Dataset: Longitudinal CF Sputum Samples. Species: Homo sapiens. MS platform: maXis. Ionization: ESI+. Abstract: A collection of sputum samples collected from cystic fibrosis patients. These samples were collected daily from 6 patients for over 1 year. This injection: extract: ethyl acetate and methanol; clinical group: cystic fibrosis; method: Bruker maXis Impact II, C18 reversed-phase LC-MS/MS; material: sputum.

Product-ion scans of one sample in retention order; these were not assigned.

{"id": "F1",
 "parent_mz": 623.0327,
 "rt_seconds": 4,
 "peaks": [[477.989,290],[540.005,1000],[558.012,459],[623.028,808]]}

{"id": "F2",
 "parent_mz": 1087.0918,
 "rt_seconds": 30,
 "peaks": [[120.085,49],[166.087,133],[918.723,48],[922.008,1000],[923.012,250]]}

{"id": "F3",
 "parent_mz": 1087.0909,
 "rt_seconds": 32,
 "peaks": [[166.089,107],[922.010,1000],[923.011,239],[924.038,38]]}

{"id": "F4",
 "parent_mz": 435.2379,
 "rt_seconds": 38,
 "peaks": [[169.099,280],[187.145,165],[188.071,330],[201.123,152],[203.104,1000],[211.146,173],[213.087,134],[231.098,839],[231.172,135],[243.135,150],[244.166,553],[325.184,331],[341.181,134],[358.209,265]]}

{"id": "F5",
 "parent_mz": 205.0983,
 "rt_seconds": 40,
 "peaks": [[89.044,60],[91.058,340],[115.057,674],[116.059,115],[117.061,379],[118.068,1000],[130.068,296],[132.082,226],[133.085,61],[142.068,200],[143.075,516],[144.082,215],[146.063,177],[170.060,86]]}

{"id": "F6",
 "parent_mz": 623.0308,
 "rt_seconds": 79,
 "peaks": [[136.065,103],[141.101,105],[142.938,94],[168.068,123],[315.903,93],[388.884,105],[395.964,114],[455.997,189],[477.992,142],[539.996,360],[540.030,329],[541.001,118],[558.019,120],[623.027,1000]]}

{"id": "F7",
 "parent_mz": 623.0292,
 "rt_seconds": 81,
 "peaks": [[159.028,202],[183.118,196],[287.956,162],[290.917,153],[355.915,193],[416.969,209],[475.999,294],[477.991,202],[483.415,169],[539.958,166],[540.008,1000],[556.624,148],[558.015,483],[623.031,973]]}

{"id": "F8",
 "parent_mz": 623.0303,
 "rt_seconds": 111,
 "peaks": [[269.127,144],[289.940,154],[309.951,290],[329.130,144],[333.967,158],[367.871,142],[393.979,156],[395.951,214],[401.021,182],[413.984,291],[475.987,389],[540.007,904],[558.018,273],[623.023,1000]]}

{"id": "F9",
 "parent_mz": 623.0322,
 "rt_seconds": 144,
 "peaks": [[269.945,250],[293.005,237],[331.952,272],[351.960,224],[395.961,197],[416.966,193],[436.980,184],[454.058,175],[475.998,243],[477.981,208],[498.898,186],[530.844,208],[540.007,684],[623.024,1000]]}

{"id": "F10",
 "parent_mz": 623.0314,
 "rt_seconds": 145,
 "peaks": [[125.991,204],[247.941,184],[286.091,195],[331.950,243],[345.835,188],[394.015,186],[395.972,171],[428.111,190],[475.996,254],[515.924,173],[540.002,689],[558.017,449],[559.242,221],[623.035,1000]]}

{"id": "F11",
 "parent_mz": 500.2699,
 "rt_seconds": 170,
 "peaks": [[129.104,293],[197.128,156],[218.117,141],[222.119,145],[240.135,342],[243.135,331],[260.198,282],[351.169,174],[369.182,241],[386.203,140],[454.263,121],[497.761,114],[498.303,118],[500.269,1000]]}

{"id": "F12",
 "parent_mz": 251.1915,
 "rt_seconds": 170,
 "peaks": [[84.086,1000],[85.088,50],[86.100,205],[110.073,55],[129.104,731],[130.105,94],[131.103,68],[147.116,51],[151.977,83],[180.138,50],[197.160,85],[223.124,60],[242.186,182],[243.164,62]]}

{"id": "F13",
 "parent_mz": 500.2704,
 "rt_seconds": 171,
 "peaks": [[110.072,154],[129.105,1000],[195.111,293],[197.128,430],[240.133,603],[241.135,181],[243.135,176],[286.148,195],[317.182,157],[323.178,149],[351.165,478],[369.182,376],[387.189,181],[500.268,432]]}

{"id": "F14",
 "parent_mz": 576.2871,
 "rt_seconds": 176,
 "peaks": [[110.077,119],[129.106,183],[147.114,156],[159.074,89],[201.125,87],[229.160,84],[234.144,151],[242.152,85],[320.174,141],[321.176,250],[348.164,378],[349.167,78],[471.237,158],[576.287,1000]]}

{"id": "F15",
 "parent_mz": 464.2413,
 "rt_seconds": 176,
 "peaks": [[110.075,259],[129.106,288],[136.078,266],[159.075,169],[174.088,201],[183.115,217],[184.073,228],[187.109,155],[201.088,224],[215.138,1000],[230.078,228],[231.112,155],[315.179,162],[340.157,183]]}

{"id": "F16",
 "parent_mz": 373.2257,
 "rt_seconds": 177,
 "peaks": [[84.086,311],[86.102,237],[102.058,110],[129.105,1000],[156.104,208],[158.116,100],[167.086,145],[173.128,168],[201.125,407],[202.127,131],[213.121,92],[215.137,101],[240.134,516],[260.197,204]]}

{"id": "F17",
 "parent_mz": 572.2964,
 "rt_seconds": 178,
 "peaks": [[129.104,208],[136.079,211],[173.128,158],[183.154,197],[201.125,189],[203.103,465],[215.143,185],[229.121,153],[229.153,1000],[230.158,284],[231.096,449],[388.177,162],[442.242,166],[507.264,185]]}

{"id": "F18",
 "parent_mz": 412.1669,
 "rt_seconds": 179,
 "peaks": [[84.085,228],[86.100,154],[104.055,157],[129.104,548],[130.067,236],[130.088,265],[132.082,539],[136.079,289],[159.094,967],[170.062,1000],[201.123,444],[240.134,153],[258.147,244],[400.115,144]]}

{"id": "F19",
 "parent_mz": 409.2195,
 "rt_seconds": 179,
 "peaks": [[110.074,380],[120.085,290],[129.104,623],[130.088,274],[143.122,286],[145.098,298],[159.093,561],[170.063,978],[190.071,426],[197.129,407],[201.126,1000],[202.084,274],[276.156,416],[386.179,279]]}

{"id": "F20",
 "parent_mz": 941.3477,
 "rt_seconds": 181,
 "peaks": [[217.090,110],[292.101,164],[295.174,114],[534.255,212],[610.307,109],[630.193,136],[632.256,140],[648.231,226],[674.273,111],[776.265,151],[834.109,118],[849.934,124],[935.467,114],[941.343,1000]]}

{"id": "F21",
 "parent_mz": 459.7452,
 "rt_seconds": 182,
 "peaks": [[129.107,910],[132.102,591],[136.079,651],[201.126,768],[203.103,832],[215.141,1000],[219.136,495],[229.119,429],[229.154,467],[230.079,626],[233.148,429],[244.132,498],[441.286,588],[443.253,440]]}

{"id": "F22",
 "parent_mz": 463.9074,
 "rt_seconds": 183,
 "peaks": [[87.060,199],[110.073,654],[129.106,163],[132.104,154],[203.101,177],[215.140,1000],[216.092,171],[217.081,167],[227.102,165],[229.115,168],[267.107,323],[378.137,165],[396.149,154],[454.244,251]]}

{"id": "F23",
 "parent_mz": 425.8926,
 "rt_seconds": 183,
 "peaks": [[86.102,186],[110.073,167],[112.089,224],[120.078,198],[129.105,202],[182.088,201],[197.128,357],[215.140,758],[227.101,270],[354.168,195],[356.145,185],[381.223,1000],[399.235,258],[424.141,186]]}

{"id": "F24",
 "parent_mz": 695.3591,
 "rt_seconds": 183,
 "peaks": [[215.140,264],[244.098,57],[373.205,174],[374.213,55],[384.180,49],[407.194,78],[481.211,99],[498.189,48],[519.912,47],[588.284,123],[681.281,62],[692.347,64],[693.351,133],[695.355,1000]]}

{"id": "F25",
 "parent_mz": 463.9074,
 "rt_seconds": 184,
 "peaks": [[110.074,1000],[120.084,274],[129.103,336],[136.078,323],[182.082,273],[185.056,210],[201.122,217],[215.139,994],[243.138,226],[267.107,283],[354.168,386],[356.145,226],[424.144,230],[454.239,478]]}

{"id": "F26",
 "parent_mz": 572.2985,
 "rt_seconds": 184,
 "peaks": [[129.104,280],[215.139,326],[229.156,1000],[231.098,582],[337.692,298],[416.194,746],[442.226,504],[447.197,277],[456.200,239],[464.721,620],[499.273,260],[507.262,388],[507.770,371],[543.271,409]]}

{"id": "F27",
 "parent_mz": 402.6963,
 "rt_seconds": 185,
 "peaks": [[86.100,248],[110.074,629],[120.083,1000],[129.104,251],[143.121,254],[147.113,273],[166.090,260],[187.111,239],[187.147,251],[267.105,236],[290.163,201],[308.173,294],[317.156,180],[369.174,174]]}

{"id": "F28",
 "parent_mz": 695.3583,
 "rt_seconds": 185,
 "peaks": [[215.143,146],[229.157,63],[351.196,86],[357.175,68],[437.193,64],[457.228,60],[481.208,226],[498.228,64],[526.241,60],[678.297,74],[679.312,66],[692.333,172],[693.346,134],[695.355,1000]]}

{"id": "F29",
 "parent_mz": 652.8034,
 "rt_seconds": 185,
 "peaks": [[129.106,168],[203.104,54],[215.139,62],[226.116,84],[244.127,81],[530.771,70],[587.244,43],[644.301,47],[649.338,44],[649.833,47],[650.346,51],[651.261,79],[651.298,69],[652.803,1000]]}

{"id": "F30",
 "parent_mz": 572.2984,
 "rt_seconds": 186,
 "peaks": [[183.151,330],[203.102,782],[229.154,1000],[231.098,637],[337.690,288],[416.197,410],[442.224,602],[450.723,351],[455.726,252],[456.209,393],[464.722,501],[507.268,521],[507.757,280],[543.274,266]]}

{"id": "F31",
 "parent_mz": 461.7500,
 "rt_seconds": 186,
 "peaks": [[86.100,275],[110.074,589],[129.106,197],[136.077,304],[201.124,380],[215.139,1000],[216.098,335],[334.185,215],[354.171,549],[357.217,264],[371.215,243],[438.746,213],[454.248,317],[461.754,906]]}

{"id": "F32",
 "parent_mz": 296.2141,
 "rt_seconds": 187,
 "peaks": [[98.098,499],[108.096,148],[110.072,157],[116.073,256],[120.083,177],[123.120,159],[129.104,234],[151.113,154],[158.119,1000],[176.130,296],[186.150,248],[225.156,163],[256.191,150],[296.214,696]]}

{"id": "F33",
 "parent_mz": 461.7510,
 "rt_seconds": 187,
 "peaks": [[110.074,602],[136.078,287],[165.054,249],[201.125,587],[215.140,1000],[216.100,385],[229.118,241],[354.168,252],[357.217,281],[396.150,214],[424.153,248],[454.238,272],[459.308,257],[461.748,640]]}

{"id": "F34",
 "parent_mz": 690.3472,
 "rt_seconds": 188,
 "peaks": [[110.074,114],[185.091,158],[185.128,189],[233.099,197],[251.106,183],[268.129,128],[286.137,140],[287.139,123],[339.172,131],[417.175,148],[435.187,1000],[436.201,135],[506.223,182],[690.349,143]]}

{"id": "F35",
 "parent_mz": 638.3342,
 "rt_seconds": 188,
 "peaks": [[150.060,136],[187.108,147],[215.138,213],[229.117,144],[245.077,146],[259.102,139],[358.163,158],[394.207,163],[414.227,182],[459.194,137],[517.276,151],[635.337,153],[636.342,359],[638.333,1000]]}

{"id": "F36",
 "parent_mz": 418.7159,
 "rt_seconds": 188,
 "peaks": [[110.075,199],[120.082,273],[127.087,183],[129.107,455],[130.070,172],[136.079,198],[156.080,166],[165.052,199],[187.146,1000],[197.129,214],[201.124,342],[215.141,223],[229.118,234],[322.190,189]]}

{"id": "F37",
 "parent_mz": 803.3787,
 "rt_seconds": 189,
 "peaks": [[337.185,260],[415.254,720],[424.214,365],[472.273,281],[521.228,271],[555.199,227],[559.311,424],[560.311,237],[573.211,369],[658.304,341],[668.281,950],[669.287,290],[686.294,464],[803.379,1000]]}

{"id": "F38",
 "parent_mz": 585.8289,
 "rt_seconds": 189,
 "peaks": [[102.058,158],[129.105,383],[229.158,182],[244.169,250],[331.182,146],[440.249,172],[451.229,173],[463.263,178],[476.767,199],[477.766,160],[526.305,150],[527.309,148],[583.309,183],[585.824,1000]]}

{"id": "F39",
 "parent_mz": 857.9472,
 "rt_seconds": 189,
 "peaks": [[418.189,101],[500.800,92],[504.263,97],[568.774,109],[652.803,107],[666.597,96],[736.311,133],[854.362,121],[854.420,97],[854.918,117],[855.343,119],[855.403,144],[856.377,115],[857.942,1000]]}

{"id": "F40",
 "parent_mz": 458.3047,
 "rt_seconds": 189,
 "peaks": [[86.100,163],[110.072,171],[129.108,189],[136.076,292],[159.077,231],[182.083,406],[186.126,229],[201.122,448],[203.099,186],[215.140,488],[216.098,170],[229.157,448],[272.161,178],[458.305,1000]]}

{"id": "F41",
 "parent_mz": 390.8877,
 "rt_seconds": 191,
 "peaks": [[84.085,306],[86.101,227],[120.071,508],[120.080,455],[124.090,647],[127.088,207],[129.105,1000],[136.078,455],[143.122,191],[175.092,309],[209.102,202],[229.152,429],[247.143,195],[281.126,184]]}

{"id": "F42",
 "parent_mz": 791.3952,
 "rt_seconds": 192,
 "peaks": [[173.095,95],[251.106,78],[268.131,101],[286.138,103],[286.174,205],[357.212,180],[399.165,123],[435.189,1000],[436.195,250],[506.225,95],[507.228,89],[789.386,88],[789.430,107],[791.399,346]]}

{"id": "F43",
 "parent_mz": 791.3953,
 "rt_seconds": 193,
 "peaks": [[145.100,59],[185.092,63],[244.094,58],[251.106,62],[268.126,84],[286.139,66],[286.174,201],[357.212,62],[435.190,1000],[436.191,202],[437.187,64],[506.224,102],[507.232,79],[791.394,280]]}

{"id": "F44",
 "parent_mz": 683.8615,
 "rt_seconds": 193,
 "peaks": [[129.107,63],[229.155,181],[244.120,63],[258.108,59],[345.191,68],[483.208,78],[494.259,61],[553.276,65],[563.822,59],[674.369,221],[675.366,96],[681.395,80],[682.345,134],[683.862,1000]]}

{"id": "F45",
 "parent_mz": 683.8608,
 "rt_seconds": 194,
 "peaks": [[102.064,46],[129.104,70],[465.211,50],[466.199,41],[490.285,41],[567.790,48],[580.322,40],[609.301,45],[619.320,48],[674.374,156],[676.327,41],[680.847,41],[681.327,64],[683.860,1000]]}

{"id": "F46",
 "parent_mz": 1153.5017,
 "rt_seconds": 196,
 "peaks": [[274.094,28],[454.235,33],[469.197,27],[557.223,29],[594.265,27],[632.408,28],[644.244,33],[713.290,35],[731.322,28],[860.358,31],[988.412,31],[989.409,30],[1136.468,73],[1153.499,1000]]}

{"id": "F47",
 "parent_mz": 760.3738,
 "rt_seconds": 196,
 "peaks": [[229.119,249],[229.153,314],[230.113,206],[273.157,232],[300.158,233],[355.160,211],[415.256,523],[454.230,217],[568.311,300],[611.262,203],[717.364,422],[743.347,281],[744.332,191],[760.369,1000]]}

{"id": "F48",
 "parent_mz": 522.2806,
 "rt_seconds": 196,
 "peaks": [[120.083,328],[136.077,514],[185.165,455],[203.103,282],[213.160,614],[219.133,212],[243.135,340],[247.106,262],[279.131,697],[293.112,1000],[311.121,365],[317.191,211],[440.250,244],[522.283,279]]}

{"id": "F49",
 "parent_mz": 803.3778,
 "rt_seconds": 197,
 "peaks": [[298.177,249],[311.133,245],[415.254,755],[424.220,267],[472.275,403],[555.207,336],[559.308,294],[573.213,198],[640.294,219],[650.278,198],[668.285,1000],[669.285,333],[686.299,604],[803.377,959]]}

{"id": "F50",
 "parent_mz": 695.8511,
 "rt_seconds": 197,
 "peaks": [[215.138,318],[216.143,146],[244.095,597],[271.178,163],[351.199,199],[357.176,737],[497.239,237],[514.261,242],[613.328,292],[674.344,160],[674.842,166],[684.364,168],[687.337,243],[695.850,1000]]}

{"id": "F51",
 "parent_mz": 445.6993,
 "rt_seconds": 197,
 "peaks": [[120.084,853],[136.078,628],[159.094,1000],[165.055,382],[173.131,342],[182.082,412],[201.123,331],[202.083,432],[245.186,346],[269.161,710],[275.126,493],[297.152,272],[324.144,539],[416.184,342]]}

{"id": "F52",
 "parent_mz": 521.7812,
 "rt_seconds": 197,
 "peaks": [[102.058,274],[120.083,646],[136.077,670],[182.081,224],[185.167,322],[203.103,659],[215.142,249],[279.135,1000],[280.137,301],[293.110,468],[350.172,706],[398.723,354],[462.252,363],[521.777,475]]}

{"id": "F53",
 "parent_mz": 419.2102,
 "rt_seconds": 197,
 "peaks": [[86.100,721],[120.085,1000],[136.078,597],[143.120,613],[155.082,578],[166.087,501],[171.116,313],[187.145,886],[218.148,327],[221.130,354],[284.126,453],[300.155,460],[307.676,310],[340.201,307]]}

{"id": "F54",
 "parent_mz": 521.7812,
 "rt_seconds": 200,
 "peaks": [[120.069,179],[136.078,1000],[215.140,173],[219.135,327],[229.117,181],[229.154,232],[317.189,298],[331.187,182],[356.172,180],[380.721,249],[398.717,349],[440.246,176],[440.751,228],[521.782,384]]}

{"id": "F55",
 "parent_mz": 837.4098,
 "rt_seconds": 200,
 "peaks": [[187.145,194],[301.113,264],[323.168,179],[386.197,123],[441.174,142],[515.236,130],[623.274,135],[655.303,106],[672.340,134],[794.392,260],[795.400,106],[820.381,252],[821.385,130],[837.411,1000]]}

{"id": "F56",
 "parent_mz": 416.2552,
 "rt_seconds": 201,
 "peaks": [[110.075,287],[120.083,401],[129.106,759],[143.119,965],[150.061,416],[156.078,570],[171.112,359],[188.073,248],[201.124,325],[229.157,359],[231.124,344],[249.127,513],[355.278,441],[383.273,1000]]}

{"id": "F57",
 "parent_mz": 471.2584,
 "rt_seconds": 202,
 "peaks": [[129.104,725],[132.106,229],[136.076,851],[143.120,240],[157.132,366],[183.114,229],[197.127,280],[215.143,316],[229.122,445],[229.154,1000],[317.688,255],[325.185,225],[389.721,486],[390.221,239]]}

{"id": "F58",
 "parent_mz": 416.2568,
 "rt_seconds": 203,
 "peaks": [[110.077,246],[129.106,401],[143.120,190],[156.079,415],[188.075,256],[200.139,347],[227.172,202],[229.127,222],[270.191,289],[284.123,183],[355.208,225],[355.280,444],[376.211,389],[383.276,1000]]}

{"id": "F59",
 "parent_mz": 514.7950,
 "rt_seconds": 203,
 "peaks": [[110.076,114],[157.135,70],[201.125,70],[215.139,181],[242.198,63],[243.133,63],[286.180,93],[385.218,104],[409.172,71],[449.743,109],[458.252,245],[458.756,124],[506.276,63],[514.792,1000]]}

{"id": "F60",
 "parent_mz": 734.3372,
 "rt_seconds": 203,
 "peaks": [[84.085,38],[215.141,38],[240.135,42],[244.126,87],[350.180,38],[373.171,50],[415.247,45],[469.193,40],[535.245,43],[612.814,42],[731.354,94],[732.354,97],[732.419,95],[734.336,1000]]}

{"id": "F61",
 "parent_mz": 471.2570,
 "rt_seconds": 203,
 "peaks": [[124.092,179],[129.104,333],[136.076,1000],[159.093,177],[166.084,161],[183.112,249],[201.131,171],[215.140,394],[229.117,185],[229.156,467],[230.074,191],[243.132,158],[389.726,240],[390.224,165]]}

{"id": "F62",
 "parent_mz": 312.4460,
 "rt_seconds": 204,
 "peaks": [[110.074,602],[129.105,765],[156.080,1000],[157.111,520],[183.149,462],[200.141,242],[225.173,349],[231.123,282],[242.198,954],[269.205,246],[270.192,894],[271.193,194],[284.123,231],[300.152,252]]}

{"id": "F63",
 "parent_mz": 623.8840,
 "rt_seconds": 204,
 "peaks": [[110.077,89],[129.104,71],[156.078,255],[185.129,68],[215.143,110],[229.128,67],[230.115,89],[373.207,72],[600.351,61],[620.307,73],[621.327,91],[622.026,883],[622.326,108],[623.881,1000]]}

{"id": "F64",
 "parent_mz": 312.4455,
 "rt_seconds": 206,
 "peaks": [[86.099,187],[110.076,601],[112.089,446],[120.084,194],[129.104,260],[155.084,222],[156.078,1000],[157.110,534],[183.152,447],[200.139,184],[225.170,385],[242.197,945],[270.195,466],[284.124,355]]}

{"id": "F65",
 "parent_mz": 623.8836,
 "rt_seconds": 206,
 "peaks": [[129.107,82],[156.079,224],[187.148,80],[215.139,71],[229.154,95],[330.171,78],[346.147,82],[444.285,87],[472.271,71],[621.302,103],[622.027,879],[622.287,132],[622.353,103],[623.882,1000]]}

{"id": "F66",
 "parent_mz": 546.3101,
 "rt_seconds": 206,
 "peaks": [[86.100,124],[129.106,144],[141.103,116],[145.099,630],[146.100,109],[159.079,93],[173.095,1000],[187.149,89],[200.140,93],[201.124,297],[215.140,312],[229.118,158],[245.185,115],[302.132,509]]}

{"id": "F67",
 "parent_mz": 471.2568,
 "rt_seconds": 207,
 "peaks": [[86.100,147],[124.088,169],[129.104,140],[132.104,151],[136.078,1000],[201.124,250],[229.119,144],[240.134,154],[317.188,215],[340.199,141],[389.723,269],[439.269,216],[451.233,206],[471.253,166]]}

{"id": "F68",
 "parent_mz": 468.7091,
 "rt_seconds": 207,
 "peaks": [[120.084,147],[129.104,259],[130.063,169],[136.079,1000],[159.091,363],[170.061,312],[183.150,135],[260.200,169],[281.125,141],[317.191,242],[389.725,403],[394.211,142],[439.265,267],[451.229,170]]}

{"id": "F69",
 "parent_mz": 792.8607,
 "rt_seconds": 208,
 "peaks": [[404.179,105],[517.204,132],[535.217,179],[580.283,205],[620.289,125],[680.267,242],[698.279,237],[699.285,156],[789.410,105],[789.920,126],[790.312,135],[790.410,122],[790.897,123],[792.858,1000]]}

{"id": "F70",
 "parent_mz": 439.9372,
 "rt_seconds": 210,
 "peaks": [[102.060,134],[110.073,152],[120.084,124],[129.106,342],[169.132,135],[183.151,150],[199.181,120],[215.138,1000],[227.113,372],[256.127,129],[270.196,131],[355.274,200],[383.274,355],[384.273,141]]}

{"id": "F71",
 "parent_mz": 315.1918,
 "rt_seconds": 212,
 "peaks": [[103.057,287],[116.078,170],[120.084,613],[121.088,225],[130.069,289],[132.082,324],[144.082,157],[159.094,1000],[170.059,404],[185.101,158],[188.070,335],[195.116,295],[254.164,216],[269.138,157]]}

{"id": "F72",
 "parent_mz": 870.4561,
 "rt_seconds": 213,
 "peaks": [[213.087,82],[287.133,101],[398.162,394],[414.237,104],[497.227,251],[498.234,74],[622.289,96],[628.329,1000],[629.331,124],[640.290,200],[721.349,102],[739.352,238],[740.367,81],[870.455,540]]}

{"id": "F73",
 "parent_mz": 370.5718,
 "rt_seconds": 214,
 "peaks": [[129.106,317],[130.089,293],[155.081,412],[157.107,273],[187.072,384],[218.150,253],[225.171,418],[235.118,592],[242.198,535],[269.210,379],[270.194,341],[284.122,592],[355.282,1000],[356.276,317]]}

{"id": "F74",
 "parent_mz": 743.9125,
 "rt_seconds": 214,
 "peaks": [[360.151,44],[415.255,46],[449.218,47],[471.256,43],[629.283,48],[632.278,53],[642.055,52],[696.370,52],[740.402,55],[741.362,86],[741.406,69],[741.830,58],[742.341,57],[743.912,1000]]}

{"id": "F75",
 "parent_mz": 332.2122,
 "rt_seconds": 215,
 "peaks": [[86.100,171],[105.037,117],[110.074,504],[149.064,73],[154.162,82],[166.060,187],[181.113,188],[207.129,148],[209.106,179],[235.120,1000],[236.131,100],[304.177,91],[306.158,179],[330.194,104]]}

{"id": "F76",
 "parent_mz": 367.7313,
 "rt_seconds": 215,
 "peaks": [[110.074,227],[130.086,94],[157.112,111],[157.136,185],[162.099,87],[166.064,215],[209.100,117],[219.085,94],[235.119,1000],[242.194,127],[270.190,156],[284.121,96],[306.158,293],[355.283,160]]}

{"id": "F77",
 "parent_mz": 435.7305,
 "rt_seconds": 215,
 "peaks": [[86.101,459],[120.088,251],[129.104,358],[132.106,189],[166.086,228],[183.115,191],[201.125,217],[213.092,339],[215.138,433],[226.158,181],[270.107,269],[287.136,637],[398.165,1000],[399.170,225]]}

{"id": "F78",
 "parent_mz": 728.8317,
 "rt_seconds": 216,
 "peaks": [[386.165,267],[404.179,203],[415.248,224],[459.230,167],[492.219,167],[517.212,182],[662.330,153],[680.266,266],[698.284,348],[711.325,170],[725.372,163],[726.331,240],[726.833,272],[728.829,1000]]}

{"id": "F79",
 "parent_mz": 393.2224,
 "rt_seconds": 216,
 "peaks": [[84.084,192],[86.101,178],[112.090,152],[120.082,398],[121.086,143],[129.104,250],[141.103,219],[155.083,141],[166.091,188],[195.082,143],[201.126,1000],[202.127,282],[235.111,450],[265.152,159]]}

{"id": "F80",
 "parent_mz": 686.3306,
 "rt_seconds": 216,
 "peaks": [[202.083,508],[203.101,330],[229.155,1000],[303.128,553],[386.168,512],[440.214,300],[517.200,429],[518.214,350],[673.991,333],[679.854,924],[680.356,924],[680.653,312],[680.857,542],[681.854,298]]}

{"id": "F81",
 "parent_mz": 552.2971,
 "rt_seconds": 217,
 "peaks": [[212.103,444],[229.150,370],[244.131,666],[245.140,371],[297.192,611],[331.167,455],[333.683,503],[341.180,1000],[401.706,455],[438.231,497],[444.259,490],[467.256,508],[467.755,397],[535.281,454]]}

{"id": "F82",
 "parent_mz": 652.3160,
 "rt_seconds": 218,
 "peaks": [[145.063,356],[202.083,518],[275.134,282],[303.129,321],[386.163,604],[563.783,305],[629.334,1000],[629.831,860],[630.336,708],[640.653,333],[646.308,535],[646.636,389],[646.979,518],[652.322,691]]}

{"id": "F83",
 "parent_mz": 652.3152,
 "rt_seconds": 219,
 "peaks": [[136.078,317],[145.065,519],[202.085,505],[243.135,263],[275.132,301],[303.129,667],[386.166,385],[564.286,300],[629.334,1000],[629.831,634],[640.640,279],[646.308,407],[646.650,314],[652.314,420]]}

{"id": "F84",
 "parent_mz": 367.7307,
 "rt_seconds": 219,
 "peaks": [[86.101,124],[110.073,176],[157.135,313],[162.105,57],[166.062,159],[173.127,92],[181.107,85],[207.123,149],[209.105,209],[235.120,1000],[236.122,103],[306.157,247],[307.160,53],[322.187,72]]}

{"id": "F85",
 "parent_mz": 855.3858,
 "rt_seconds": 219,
 "peaks": [[136.081,103],[239.103,225],[350.133,128],[368.145,384],[531.207,240],[736.339,330],[736.828,128],[737.323,102],[741.345,561],[742.344,130],[743.346,133],[764.845,105],[852.439,97],[855.381,1000]]}

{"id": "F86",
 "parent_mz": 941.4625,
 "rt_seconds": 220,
 "peaks": [[211.145,177],[374.208,215],[411.258,105],[503.246,201],[504.249,100],[531.204,226],[532.214,92],[574.323,202],[685.365,89],[703.356,134],[704.358,83],[741.345,1000],[742.346,484],[941.464,876]]}

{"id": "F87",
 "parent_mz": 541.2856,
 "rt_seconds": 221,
 "peaks": [[86.099,266],[120.084,197],[136.079,165],[169.100,290],[169.134,190],[197.129,156],[201.123,163],[223.157,228],[245.193,143],[251.149,294],[286.176,1000],[298.140,216],[445.208,196],[493.205,165]]}

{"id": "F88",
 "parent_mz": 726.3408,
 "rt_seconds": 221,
 "peaks": [[129.103,131],[130.049,47],[158.091,45],[187.073,54],[294.186,63],[470.237,42],[482.281,53],[585.245,44],[612.339,56],[665.543,52],[698.280,50],[723.385,67],[723.699,60],[726.336,1000]]}

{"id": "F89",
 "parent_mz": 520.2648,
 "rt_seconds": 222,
 "peaks": [[86.101,587],[110.075,569],[120.083,1000],[129.105,385],[143.118,357],[157.063,837],[171.115,285],[175.074,613],[197.128,277],[201.125,348],[209.106,330],[237.127,545],[327.166,292],[343.165,328]]}

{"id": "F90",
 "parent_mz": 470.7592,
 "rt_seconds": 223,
 "peaks": [[86.100,176],[120.083,1000],[129.105,212],[136.077,158],[185.165,189],[197.129,147],[199.109,172],[201.124,196],[207.113,305],[228.136,182],[229.150,171],[233.166,605],[245.184,172],[446.260,421]]}

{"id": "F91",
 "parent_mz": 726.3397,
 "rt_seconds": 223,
 "peaks": [[129.105,85],[244.130,39],[294.179,66],[295.185,28],[312.193,29],[373.170,38],[423.224,36],[698.282,39],[717.831,29],[723.021,38],[723.366,45],[723.711,32],[724.363,76],[726.337,1000]]}
